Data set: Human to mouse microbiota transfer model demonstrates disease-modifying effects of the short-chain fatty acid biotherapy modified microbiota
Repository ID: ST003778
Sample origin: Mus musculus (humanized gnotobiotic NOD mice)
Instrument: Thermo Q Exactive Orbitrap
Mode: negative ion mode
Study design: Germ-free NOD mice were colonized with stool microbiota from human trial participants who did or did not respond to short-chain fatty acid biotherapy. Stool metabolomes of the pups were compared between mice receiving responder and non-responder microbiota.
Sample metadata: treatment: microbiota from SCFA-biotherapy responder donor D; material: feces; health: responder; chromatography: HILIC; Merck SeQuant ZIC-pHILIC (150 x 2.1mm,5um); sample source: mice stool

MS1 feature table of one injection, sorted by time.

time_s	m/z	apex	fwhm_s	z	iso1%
926	319.098	3.8e5	16	-	-
926	270.006	2.0e5	14	-	-
927	243.051	1.2e6	24	-	-
927	244.046	1.1e6	21	-	-
927	215.052	1.1e6	14	-	-
927	405.071	8.6e5	18	1	18
927	182.046	8.5e5	18	-	-
927	249.022	4.6e5	11	-	-
927	339.063	3.2e5	10	-	-
927	125.006	2.7e5	16	-	-
927	973.186	2.6e5	19	1	48
927	369.129	2.4e5	16	-	-
927	207.990	2.4e5	16	-	-
928	259.082	7.8e5	27	-	-
928	236.031	7.7e5	14	-	-
928	304.070	7.4e5	16	-	-
928	413.131	2.5e5	20	-	-
928	214.070	2.4e5	12	-	-
929	206.997	6.0e5	21	-	-
929	343.994	4.6e5	45	-	-
929	123.991	3.4e5	6	-	-
929	223.963	2.9e5	16	-	-
929	197.975	2.7e5	14	-	-
930	146.082	7.1e5	14	-	-
930	166.014	7.0e5	19	-	-
930	466.123	3.6e5	16	-	-
930	124.023	2.4e5	16	-	-
931	258.038	8.4e5	16	-	-
931	272.077	6.2e5	23	-	-
931	356.099	4.3e5	16	-	-
931	123.998	2.9e5	17	-	-
931	394.111	2.7e5	12	-	-
932	402.103	8.9e5	19	-	-
932	366.050	5.7e5	25	-	-
932	270.121	5.0e5	20	-	-
932	337.094	3.6e5	27	-	-
932	252.004	3.5e5	15	-	-
932	124.000	2.7e5	11	-	-
932	256.049	2.5e5	21	-	-
933	419.131	2.2e6	23	1	21
